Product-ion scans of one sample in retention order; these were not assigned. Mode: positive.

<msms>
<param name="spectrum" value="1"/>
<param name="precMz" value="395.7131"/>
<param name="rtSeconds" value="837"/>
<mass_to_charge>241.172 251.203 269.215 271.200 293.157 307.185 311.189 325.240 377.298 378.314</mass_to_charge>
<ab>5 7 12 4 9 6 28 7 100 18</ab>
</msms>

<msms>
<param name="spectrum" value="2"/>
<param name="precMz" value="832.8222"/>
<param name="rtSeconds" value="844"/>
<mass_to_charge>268.948 284.927 355.024 356.039 414.997 429.052 502.956</mass_to_charge>
<ab>20 9 100 21 4 13 6</ab>
</msms>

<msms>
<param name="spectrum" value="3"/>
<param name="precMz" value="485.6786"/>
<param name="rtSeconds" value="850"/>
<mass_to_charge>223.123 243.121 245.043 265.143 266.070 283.222 385.269 386.183 415.277 416.267 417.335 443.094 445.241 447.116 466.217 467.321 468.374 483.304</mass_to_charge>
<ab>7 13 6 56 14 8 100 12 14 11 6 14 6 6 36 37 6 16</ab>
</msms>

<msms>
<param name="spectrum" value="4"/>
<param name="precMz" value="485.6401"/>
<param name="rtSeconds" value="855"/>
<mass_to_charge>265.193 268.971 327.054 330.128 337.147 385.298 399.232 416.329 424.288 443.263 444.178 449.279 466.842 467.348 468.132 468.402 469.308 476.086</mass_to_charge>
<ab>32 9 9 10 10 50 9 13 14 9 13 22 21 100 17 11 11 11</ab>
</msms>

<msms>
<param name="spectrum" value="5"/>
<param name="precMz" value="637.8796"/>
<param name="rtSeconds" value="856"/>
<mass_to_charge>177.093 265.136 309.047 380.310 381.288 385.303 472.248 494.252 502.777 503.256 628.433 628.869 629.323 629.847</mass_to_charge>
<ab>5 5 4 9 6 6 4 6 16 6 4 100 29 6</ab>
</msms>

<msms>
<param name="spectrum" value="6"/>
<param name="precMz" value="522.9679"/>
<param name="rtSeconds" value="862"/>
<mass_to_charge>270.332 271.317 298.331 505.269</mass_to_charge>
<ab>54 8 100 6</ab>
</msms>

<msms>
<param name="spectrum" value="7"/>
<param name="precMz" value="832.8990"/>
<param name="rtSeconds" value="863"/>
<mass_to_charge>268.974 270.917 284.989 355.049 356.047 429.019</mass_to_charge>
<ab>16 4 9 100 23 9</ab>
</msms>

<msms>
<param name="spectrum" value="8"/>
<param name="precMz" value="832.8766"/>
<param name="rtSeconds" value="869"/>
<mass_to_charge>267.017 268.939 269.980 284.948 355.035 356.000 429.015 503.032</mass_to_charge>
<ab>5 19 4 8 100 23 11 4</ab>
</msms>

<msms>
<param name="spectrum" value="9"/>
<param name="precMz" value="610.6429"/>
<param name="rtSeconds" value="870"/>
<mass_to_charge>268.961 284.983 355.037 356.022 357.020 593.317</mass_to_charge>
<ab>12 9 100 27 11 4</ab>
</msms>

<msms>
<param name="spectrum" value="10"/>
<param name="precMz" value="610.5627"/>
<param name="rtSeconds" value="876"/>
<mass_to_charge>268.937 284.998 355.020 356.023 357.039 593.369</mass_to_charge>
<ab>14 9 100 30 15 5</ab>
</msms>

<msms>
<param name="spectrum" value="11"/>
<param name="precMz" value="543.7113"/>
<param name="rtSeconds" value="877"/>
<mass_to_charge>196.147 286.333 299.143 321.189 322.179 329.135 342.363 355.256 356.309 371.128 439.391 440.369 443.207 483.366 487.253 509.344 525.248 527.236</mass_to_charge>
<ab>18 30 19 100 37 13 15 21 14 14 43 37 19 13 25 13 49 25</ab>
</msms>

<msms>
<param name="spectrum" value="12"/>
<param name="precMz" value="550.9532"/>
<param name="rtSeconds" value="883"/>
<mass_to_charge>298.353 535.354</mass_to_charge>
<ab>100 55</ab>
</msms>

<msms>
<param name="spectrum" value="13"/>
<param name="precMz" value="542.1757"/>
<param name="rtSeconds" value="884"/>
<mass_to_charge>205.147 221.178 256.240 300.678 312.352 321.213 322.245 327.134 441.316 442.439 455.422 461.522 471.498 505.433 507.281 507.463 511.262 524.334</mass_to_charge>
<ab>12 8 8 10 10 61 8 36 100 18 10 10 48 10 13 12 8 9</ab>
</msms>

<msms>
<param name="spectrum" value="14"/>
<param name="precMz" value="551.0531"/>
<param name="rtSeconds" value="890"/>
<mass_to_charge>298.360 534.606 535.371</mass_to_charge>
<ab>71 4 100</ab>
</msms>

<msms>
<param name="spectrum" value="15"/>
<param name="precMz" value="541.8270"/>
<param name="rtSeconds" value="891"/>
<mass_to_charge>221.094 245.210 256.267 311.299 321.202 327.178 328.152 436.366 441.270 495.282 522.402 523.082 523.307 524.304 525.294 531.487 531.799 532.359</mass_to_charge>
<ab>9 9 15 21 53 100 11 8 10 10 21 51 22 22 12 16 29 12</ab>
</msms>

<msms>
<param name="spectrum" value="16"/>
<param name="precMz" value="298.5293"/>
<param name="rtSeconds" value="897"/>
<mass_to_charge>128.144 133.109 169.209 170.209 175.178 177.022 185.174 197.115 226.239 240.021 251.084 252.750 253.087 263.317 279.198 280.272 281.189 282.177</mass_to_charge>
<ab>9 87 31 42 17 58 4 9 10 34 47 34 53 7 100 13 67 12</ab>
</msms>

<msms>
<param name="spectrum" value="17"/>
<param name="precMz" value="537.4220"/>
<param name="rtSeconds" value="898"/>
<mass_to_charge>195.137 197.097 203.168 213.092 251.085 255.175 256.151 496.326 497.266 501.366 502.362 504.024 518.532 519.275 519.547 520.345 521.121 521.312</mass_to_charge>
<ab>9 31 15 7 8 100 13 6 10 23 11 8 7 23 8 10 7 8</ab>
</msms>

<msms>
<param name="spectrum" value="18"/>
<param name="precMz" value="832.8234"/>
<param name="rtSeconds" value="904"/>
<mass_to_charge>266.935 268.967 284.968 355.045 356.048 415.018 429.052 503.010</mass_to_charge>
<ab>4 19 8 100 23 4 10 5</ab>
</msms>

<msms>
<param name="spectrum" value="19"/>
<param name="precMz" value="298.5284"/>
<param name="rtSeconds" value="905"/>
<mass_to_charge>123.078 133.084 137.059 156.929 158.928 179.084 197.148 210.928 238.178 239.053 245.302 252.741 254.023 261.115 262.301 279.115 281.130 281.991</mass_to_charge>
<ab>15 29 91 14 45 17 100 53 47 48 43 54 48 76 16 13 48 16</ab>
</msms>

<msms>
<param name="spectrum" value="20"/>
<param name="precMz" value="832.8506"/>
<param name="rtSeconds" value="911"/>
<mass_to_charge>266.970 268.956 284.987 355.019 356.014 414.974 429.029 430.036 502.982</mass_to_charge>
<ab>6 19 11 100 18 4 9 4 5</ab>
</msms>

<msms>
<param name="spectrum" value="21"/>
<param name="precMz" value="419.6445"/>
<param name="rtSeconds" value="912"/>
<mass_to_charge>133.076 147.121 149.001 163.036 177.048 191.092 195.063 275.143 304.218 317.059 321.064 361.251 369.262 371.351 400.301 401.298 402.229 403.330</mass_to_charge>
<ab>17 25 76 18 27 21 27 18 20 23 35 24 19 22 17 56 37 100</ab>
</msms>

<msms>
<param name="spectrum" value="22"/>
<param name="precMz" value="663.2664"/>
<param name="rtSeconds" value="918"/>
<mass_to_charge>405.249 489.344 490.396 495.272 496.261 551.307 552.274 607.327 608.308</mass_to_charge>
<ab>10 26 9 38 24 100 33 84 23</ab>
</msms>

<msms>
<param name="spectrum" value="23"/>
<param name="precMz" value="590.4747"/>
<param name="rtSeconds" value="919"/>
<mass_to_charge>247.209 255.248 256.139 283.273 284.269 291.210 323.316 324.308 326.257 561.486 571.299 572.406 572.623 573.306 573.914 574.206 574.425 575.007</mass_to_charge>
<ab>5 10 5 10 12 7 88 15 5 6 5 11 9 100 5 24 15 9</ab>
</msms>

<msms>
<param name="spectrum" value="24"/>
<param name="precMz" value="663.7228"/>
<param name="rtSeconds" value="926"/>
<mass_to_charge>495.285 496.263 551.331 552.279 553.360 607.340 608.278</mass_to_charge>
<ab>30 19 87 40 5 100 24</ab>
</msms>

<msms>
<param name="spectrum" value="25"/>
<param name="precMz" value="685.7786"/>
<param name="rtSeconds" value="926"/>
<mass_to_charge>349.116 355.008 356.078 358.959 368.241 411.806 429.026 429.474 515.278 515.500 519.451 529.272 553.022 616.459 630.366 651.602 667.493 671.495</mass_to_charge>
<ab>53 97 64 42 44 86 59 60 80 31 42 60 39 100 52 36 79 83</ab>
</msms>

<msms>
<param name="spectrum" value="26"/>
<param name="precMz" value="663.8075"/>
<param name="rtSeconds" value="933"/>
<mass_to_charge>495.278 496.285 497.303 551.337 552.269 553.286 607.353 608.286</mass_to_charge>
<ab>23 18 4 71 35 7 100 27</ab>
</msms>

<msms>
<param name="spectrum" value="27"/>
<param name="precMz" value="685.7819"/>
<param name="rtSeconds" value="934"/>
<mass_to_charge>281.209 291.178 410.245 429.990 441.147 485.650 489.348 515.300 541.335 578.420 608.381 608.701 615.509 616.511 621.619 666.710 668.379 669.449</mass_to_charge>
<ab>38 28 39 41 30 32 70 60 30 29 73 39 42 59 32 34 100 66</ab>
</msms>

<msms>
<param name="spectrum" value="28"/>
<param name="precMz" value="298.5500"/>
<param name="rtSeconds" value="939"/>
<mass_to_charge>101.118 113.022 133.082 145.116 153.960 174.964 198.178 199.085 219.269 223.022 224.147 235.054 239.071 250.960 278.172 279.267 280.167 281.060</mass_to_charge>
<ab>28 28 100 33 27 25 28 34 28 22 29 37 36 32 49 61 77 57</ab>
</msms>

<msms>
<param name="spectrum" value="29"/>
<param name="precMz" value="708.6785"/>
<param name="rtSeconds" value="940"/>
<mass_to_charge>323.301 607.350 608.366 641.493 663.398 664.402 689.307 690.266</mass_to_charge>
<ab>7 32 18 9 100 37 6 5</ab>
</msms>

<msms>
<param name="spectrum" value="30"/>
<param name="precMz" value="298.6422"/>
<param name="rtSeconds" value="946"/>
<mass_to_charge>130.955 133.084 147.052 149.084 174.965 177.012 195.208 198.048 205.239 219.085 220.088 237.178 252.241 254.182 255.241 262.742 279.179 281.089</mass_to_charge>
<ab>5 50 10 100 32 9 12 13 9 36 16 42 7 44 21 53 50 72</ab>
</msms>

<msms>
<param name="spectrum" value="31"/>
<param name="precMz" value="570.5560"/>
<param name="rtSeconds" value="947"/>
<mass_to_charge>177.069 221.029 283.117 312.337 315.343 327.080 353.134 371.186 372.183 509.283 523.358 552.292 552.557 553.380 554.411 555.038</mass_to_charge>
<ab>5 4 7 5 4 8 5 100 25 5 4 9 5 77 25 4</ab>
</msms>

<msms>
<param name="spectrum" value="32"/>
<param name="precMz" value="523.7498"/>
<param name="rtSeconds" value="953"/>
<mass_to_charge>219.085 220.147 251.209 267.126 382.459 389.272 399.226 423.321 464.116 472.502 476.147 488.869 490.178 495.397 502.927 505.437 507.411 508.476</mass_to_charge>
<ab>87 77 86 53 54 60 56 54 72 52 51 62 50 75 58 66 100 69</ab>
</msms>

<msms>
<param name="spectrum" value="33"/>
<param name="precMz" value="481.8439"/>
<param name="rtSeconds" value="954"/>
<mass_to_charge>283.155 325.193 355.188 356.186 463.319 465.345</mass_to_charge>
<ab>4 14 100 26 4 10</ab>
</msms>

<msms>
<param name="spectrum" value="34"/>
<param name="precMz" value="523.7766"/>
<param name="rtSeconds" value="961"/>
<mass_to_charge>267.146 270.269 283.090 297.275 298.313 299.358 301.154 316.113 450.680 487.144 492.267 504.363 505.357 506.861 507.155 507.351 507.691 508.341</mass_to_charge>
<ab>11 19 14 100 38 11 11 13 13 16 12 22 27 11 36 38 22 14</ab>
</msms>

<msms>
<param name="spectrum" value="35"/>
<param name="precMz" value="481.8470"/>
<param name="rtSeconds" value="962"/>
<mass_to_charge>283.110 284.124 325.205 355.172 356.291 463.379 464.543 465.304 466.331</mass_to_charge>
<ab>67 6 11 58 19 12 8 100 18</ab>
</msms>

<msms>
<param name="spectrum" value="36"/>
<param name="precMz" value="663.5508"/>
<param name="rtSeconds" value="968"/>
<mass_to_charge>297.346 495.265 496.274 551.293 552.305 607.305 608.315</mass_to_charge>
<ab>5 29 12 94 33 100 28</ab>
</msms>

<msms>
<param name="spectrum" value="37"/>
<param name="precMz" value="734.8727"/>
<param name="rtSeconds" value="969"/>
<mass_to_charge>236.098 257.182 393.284 456.402 457.395 474.455 475.364 478.326 479.300 536.466 554.503 555.484 572.421 573.396 615.352 661.421 716.347 717.598</mass_to_charge>
<ab>23 9 7 100 20 52 11 40 11 7 33 16 36 18 12 9 13 7</ab>
</msms>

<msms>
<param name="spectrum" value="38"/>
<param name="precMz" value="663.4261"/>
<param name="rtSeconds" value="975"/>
<mass_to_charge>233.113 495.257 496.241 543.387 551.317 552.326 585.409 586.414 607.312 608.305 650.872</mass_to_charge>
<ab>5 24 15 6 79 26 12 6 100 25 8</ab>
</msms>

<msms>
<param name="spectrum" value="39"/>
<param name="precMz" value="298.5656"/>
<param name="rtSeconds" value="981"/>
<mass_to_charge>133.073 149.993 161.052 192.859 197.170 221.142 223.178 234.991 239.118 241.116 245.178 247.146 263.176 268.897 279.117 280.076 281.054 281.250</mass_to_charge>
<ab>24 37 12 23 39 29 42 47 15 34 40 17 15 66 100 30 18 91</ab>
</msms>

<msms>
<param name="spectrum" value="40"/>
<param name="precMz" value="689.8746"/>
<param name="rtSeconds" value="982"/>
<mass_to_charge>405.209 406.217 517.366 518.349 519.353</mass_to_charge>
<ab>41 8 100 24 7</ab>
</msms>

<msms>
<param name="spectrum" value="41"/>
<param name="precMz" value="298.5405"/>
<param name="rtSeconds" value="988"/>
<mass_to_charge>157.047 171.172 172.205 174.053 207.053 213.116 220.084 242.171 243.210 245.115 252.241 261.146 278.991 279.202 280.214 281.236</mass_to_charge>
<ab>17 12 11 31 28 19 13 100 22 20 45 13 17 15 45 42</ab>
</msms>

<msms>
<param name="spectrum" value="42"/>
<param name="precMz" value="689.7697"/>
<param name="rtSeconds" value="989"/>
<mass_to_charge>297.267 309.308 323.274 405.200 406.212 503.260 504.260 515.374 517.351 518.384 549.425 571.396 631.477 669.600 671.332 671.545 672.497 678.881</mass_to_charge>
<ab>6 7 7 32 9 11 4 6 100 31 4 8 4 6 7 5 5 4</ab>
</msms>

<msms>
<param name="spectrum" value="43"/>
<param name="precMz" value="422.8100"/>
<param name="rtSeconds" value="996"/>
<mass_to_charge>134.146 135.141 148.116 239.141 296.259 321.079 322.352 323.149 336.246 337.234 338.265 350.320 351.294 404.413 405.295 406.317 407.263</mass_to_charge>
<ab>49 5 17 16 9 6 14 6 100 42 6 18 10 4 42 7 19</ab>
</msms>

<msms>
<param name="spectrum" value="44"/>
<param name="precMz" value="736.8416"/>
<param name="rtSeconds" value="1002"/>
<mass_to_charge>259.201 276.277 277.303 280.301 456.385 457.353 474.423 480.423 510.409 538.489 539.502 540.562 556.508 557.468 558.555 574.422 575.398 718.530</mass_to_charge>
<ab>13 18 5 18 27 6 11 14 6 100 33 7 77 23 28 33 17 5</ab>
</msms>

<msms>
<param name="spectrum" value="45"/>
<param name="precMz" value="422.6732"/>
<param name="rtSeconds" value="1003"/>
<mass_to_charge>134.122 148.137 239.092 296.230 322.313 336.270 337.260 338.245 350.273 351.246 405.335 406.299 407.301</mass_to_charge>
<ab>27 13 7 7 9 100 42 5 10 7 20 5 8</ab>
</msms>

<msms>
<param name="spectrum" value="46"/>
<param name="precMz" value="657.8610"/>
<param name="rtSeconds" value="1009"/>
<mass_to_charge>321.220 322.231 377.225 378.262</mass_to_charge>
<ab>100 19 25 4</ab>
</msms>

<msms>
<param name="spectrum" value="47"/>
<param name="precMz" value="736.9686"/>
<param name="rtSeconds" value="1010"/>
<mass_to_charge>236.147 456.354 457.326 458.416 474.362 475.398 480.345 481.346 498.372 499.386 510.593 538.497 539.450 556.502 557.475 574.489</mass_to_charge>
<ab>18 100 25 6 43 13 56 13 13 6 4 23 5 8 4 8</ab>
</msms>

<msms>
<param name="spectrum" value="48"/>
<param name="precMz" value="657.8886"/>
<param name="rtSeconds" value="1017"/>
<mass_to_charge>321.214 322.227 377.285 378.217 459.221 460.195 597.409 601.319 602.337 640.281 641.322</mass_to_charge>
<ab>100 18 19 4 11 5 4 10 6 11 13</ab>
</msms>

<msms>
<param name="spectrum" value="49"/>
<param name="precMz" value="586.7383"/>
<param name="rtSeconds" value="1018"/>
<mass_to_charge>474.306 475.322 476.327 530.350 531.341</mass_to_charge>
<ab>62 32 5 100 26</ab>
</msms>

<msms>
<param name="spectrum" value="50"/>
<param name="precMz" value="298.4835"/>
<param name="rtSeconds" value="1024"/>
<mass_to_charge>121.147 132.902 147.084 152.991 175.021 187.085 219.053 220.990 235.178 235.962 237.057 251.178 253.214 261.114 268.240 279.319 280.224 281.053</mass_to_charge>
<ab>35 7 15 17 10 33 23 11 58 30 53 34 38 9 100 93 66 33</ab>
</msms>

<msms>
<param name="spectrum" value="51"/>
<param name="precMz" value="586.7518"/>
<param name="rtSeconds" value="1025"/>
<mass_to_charge>281.208 283.303 371.224 474.311 475.357 476.304 530.346 531.325 532.356 541.266 558.321 568.433 569.221 570.595</mass_to_charge>
<ab>11 9 8 79 30 12 100 47 6 5 7 7 10 4</ab>
</msms>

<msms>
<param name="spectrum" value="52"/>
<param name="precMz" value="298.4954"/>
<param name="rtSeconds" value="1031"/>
<mass_to_charge>103.081 122.991 130.147 138.990 143.115 194.208 195.207 227.240 233.178 236.143 238.022 239.254 253.054 261.085 279.105 280.186 281.240 282.303</mass_to_charge>
<ab>36 76 18 13 13 4 6 45 41 11 43 8 25 15 100 33 14 13</ab>
</msms>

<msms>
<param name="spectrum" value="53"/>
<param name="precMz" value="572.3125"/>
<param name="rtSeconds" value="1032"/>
<mass_to_charge>177.102 227.212 257.173 267.205 271.258 280.266 281.256 309.168 327.120 371.192 372.196 537.427 552.550 552.892 553.354 554.396 554.715 555.409</mass_to_charge>
<ab>6 5 12 5 7 12 11 4 6 100 22 5 6 9 81 73 5 40</ab>
</msms>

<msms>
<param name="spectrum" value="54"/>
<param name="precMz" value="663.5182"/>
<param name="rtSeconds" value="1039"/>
<mass_to_charge>495.272 496.240 497.263 543.297 544.401 551.305 552.306 607.309 608.323</mass_to_charge>
<ab>30 16 4 6 5 87 36 100 28</ab>
</msms>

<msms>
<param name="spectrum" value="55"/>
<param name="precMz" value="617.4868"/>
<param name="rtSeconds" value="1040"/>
<mass_to_charge>269.282 281.172 283.258 297.310 309.321 311.234 335.304 339.234 361.197 415.210 416.275 417.157 499.329 597.322 598.378 599.082 599.416 600.034</mass_to_charge>
<ab>38 14 32 11 12 17 18 17 21 16 19 25 100 13 47 32 52 11</ab>
</msms>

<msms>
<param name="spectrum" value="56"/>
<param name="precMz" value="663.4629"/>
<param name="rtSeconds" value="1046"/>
<mass_to_charge>495.311 496.285 543.352 551.290 551.919 552.285 605.451 607.317 608.317</mass_to_charge>
<ab>33 26 5 87 4 29 7 100 27</ab>
</msms>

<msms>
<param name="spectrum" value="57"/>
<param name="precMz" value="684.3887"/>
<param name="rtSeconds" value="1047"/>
<mass_to_charge>268.928 355.052 356.000 429.020 430.023 431.059 617.414 666.694 667.618</mass_to_charge>
<ab>6 21 7 100 32 7 12 6 6</ab>
</msms>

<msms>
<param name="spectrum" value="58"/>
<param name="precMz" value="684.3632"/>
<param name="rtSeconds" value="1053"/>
<mass_to_charge>269.017 324.931 355.038 358.946 360.022 429.057 430.066 431.041 617.476 666.633</mass_to_charge>
<ab>5 5 29 8 4 100 29 9 9 8</ab>
</msms>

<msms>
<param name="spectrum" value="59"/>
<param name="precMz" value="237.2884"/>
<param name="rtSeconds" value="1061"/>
<mass_to_charge>108.034 118.057 150.020 176.995 195.016</mass_to_charge>
<ab>5 100 11 8 20</ab>
</msms>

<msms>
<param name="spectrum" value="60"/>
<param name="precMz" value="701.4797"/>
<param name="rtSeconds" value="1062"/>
<mass_to_charge>233.167 309.251 316.073 367.205 425.406 474.085 503.338 588.386 599.405 607.172 642.587 665.404 672.362 682.575 683.399 683.610 684.404 685.392</mass_to_charge>
<ab>30 34 24 30 30 24 32 21 21 29 23 28 28 100 33 29 28 54</ab>
</msms>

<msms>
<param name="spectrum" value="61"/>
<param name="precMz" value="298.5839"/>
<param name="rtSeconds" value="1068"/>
<mass_to_charge>129.117 189.116 199.928 213.180 239.126 243.272 250.764 252.739 254.115 261.116 268.772 269.102 270.700 275.804 279.991 281.106</mass_to_charge>
<ab>47 28 24 37 57 22 60 22 36 28 26 47 31 28 23 100</ab>
</msms>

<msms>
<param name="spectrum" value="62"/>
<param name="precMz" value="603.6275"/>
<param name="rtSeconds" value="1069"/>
<mass_to_charge>255.120 265.149 266.259 269.201 283.315 328.201 361.202 415.342 416.262 454.729 525.505 583.482 583.893 584.425 585.068 585.301</mass_to_charge>
<ab>8 100 10 5 5 5 7 5 12 5 19 4 5 13 10 4</ab>
</msms>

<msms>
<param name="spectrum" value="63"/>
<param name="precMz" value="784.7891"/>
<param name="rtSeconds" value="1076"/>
<mass_to_charge>502.361 569.777 599.420 601.524 603.547 606.248 666.428 690.304 704.514 737.284 740.711 741.151 741.558 764.336 766.452 767.658 772.428 781.598</mass_to_charge>
<ab>52 44 88 63 100 55 44 44 43 53 47 46 46 49 51 55 46 47</ab>
</msms>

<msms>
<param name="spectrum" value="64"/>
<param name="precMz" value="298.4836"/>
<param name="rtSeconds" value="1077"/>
<mass_to_charge>100.116 112.054 133.034 140.073 154.804 190.882 243.113 250.851 254.272 268.085 273.743 274.827 275.727 279.183 279.322 279.866 280.218 281.015</mass_to_charge>
<ab>44 32 28 36 26 46 54 33 30 29 54 48 62 100 27 45 25 35</ab>
</msms>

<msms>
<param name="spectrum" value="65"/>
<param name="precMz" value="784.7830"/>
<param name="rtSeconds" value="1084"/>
<mass_to_charge>502.415 504.289 583.584 597.523 598.452 599.418 600.439 643.399 707.155 711.993 722.455 737.278 738.300 758.589 764.352 772.116 779.579 781.752</mass_to_charge>
<ab>43 51 32 33 65 100 61 67 32 31 41 33 54 43 54 34 43 32</ab>
</msms>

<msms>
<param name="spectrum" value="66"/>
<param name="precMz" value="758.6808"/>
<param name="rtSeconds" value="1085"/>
<mass_to_charge>249.023 308.679 476.309 504.044 576.474 577.481 588.255 617.498 626.410 665.307 666.400 710.384 716.428 737.425 738.498 739.464 740.530 749.242</mass_to_charge>
<ab>5 6 6 6 32 14 8 9 6 10 6 8 9 9 100 57 11 6</ab>
</msms>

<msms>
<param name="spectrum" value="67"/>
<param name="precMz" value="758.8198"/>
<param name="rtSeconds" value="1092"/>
<mass_to_charge>344.140 576.568 577.433 588.219 668.449 681.946 710.201 710.584 713.540 716.438 721.689 731.158 738.521 739.509 739.760 740.182 740.504 741.440</mass_to_charge>
<ab>7 12 7 13 8 7 6 7 6 9 7 7 100 44 9 6 9 6</ab>
</msms>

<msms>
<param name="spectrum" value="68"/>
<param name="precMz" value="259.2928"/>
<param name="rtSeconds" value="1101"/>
<mass_to_charge>146.954 173.927 185.022 190.084 213.080 216.934 217.928 230.084 230.861 235.853 236.868 238.016 239.132 240.014 240.169 241.175 241.836 243.823</mass_to_charge>
<ab>6 90 6 8 30 15 6 8 6 100 13 15 8 22 9 35 34 10</ab>
</msms>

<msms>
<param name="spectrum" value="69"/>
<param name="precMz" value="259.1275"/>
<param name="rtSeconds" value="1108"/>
<mass_to_charge>140.897 158.113 171.990 174.005 198.209 199.053 200.018 213.023 216.842 230.917 233.823 235.774 239.071 239.899 240.128 240.986 241.763 253.902</mass_to_charge>
<ab>11 9 12 63 8 7 6 32 6 20 17 100 5 19 14 24 10 6</ab>
</msms>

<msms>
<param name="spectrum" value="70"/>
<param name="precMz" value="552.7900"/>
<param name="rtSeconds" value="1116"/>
<mass_to_charge>361.883 362.862 473.001 474.298 489.541 490.800 491.545 492.159 492.463 493.149 493.421 493.998 494.401 495.073 495.500 523.121 523.512 523.779</mass_to_charge>
<ab>100 14 13 9 13 8 17 18 13 9 10 9 9 8 9 9 12 12</ab>
</msms>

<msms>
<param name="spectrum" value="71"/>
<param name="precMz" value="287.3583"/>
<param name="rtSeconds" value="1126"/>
<mass_to_charge>123.163 149.028 157.163 159.102 161.123 163.052 175.077 189.141 190.990 203.134 213.125 227.162 229.230 231.198 268.331 269.181 270.222 274.796</mass_to_charge>
<ab>30 10 10 13 21 26 49 41 11 34 25 19 11 14 19 100 16 10</ab>
</msms>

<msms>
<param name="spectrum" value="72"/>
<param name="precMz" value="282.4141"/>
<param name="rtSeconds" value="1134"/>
<mass_to_charge>121.116 135.110 149.136 151.159 163.118 164.101 165.028 170.091 177.045 181.146 226.057 237.085 247.217 248.199 259.847 265.182 266.102 280.773</mass_to_charge>
<ab>13 17 21 11 19 9 12 11 10 15 26 9 100 16 19 95 10 23</ab>
</msms>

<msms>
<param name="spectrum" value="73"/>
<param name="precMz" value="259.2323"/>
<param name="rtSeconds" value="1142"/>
<mass_to_charge>107.084 108.115 125.167 173.977 177.083 185.084 187.147 230.132 235.828 236.897 238.090 240.179 241.055 241.850 249.888</mass_to_charge>
<ab>4 4 8 59 6 4 5 5 100 15 7 8 5 13 5</ab>
</msms>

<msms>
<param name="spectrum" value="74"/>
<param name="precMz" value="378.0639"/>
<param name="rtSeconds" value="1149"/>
<mass_to_charge>157.082 158.088 159.145 171.136 183.175 185.108 195.042 197.091 199.126 211.164 251.125 252.250 253.138 255.190 267.198 293.148 295.182 309.259</mass_to_charge>
<ab>77 29 73 79 19 35 25 46 20 20 69 25 100 28 22 28 73 37</ab>
</msms>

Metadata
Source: Fungi
Acquired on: amaZon X
Preparation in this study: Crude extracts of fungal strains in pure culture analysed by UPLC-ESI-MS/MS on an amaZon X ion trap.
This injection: material: crude extract of pure fungal culture; setting: root endosphere isolate; method: UPLC-ESI-MS/MS, amaZon X
Study: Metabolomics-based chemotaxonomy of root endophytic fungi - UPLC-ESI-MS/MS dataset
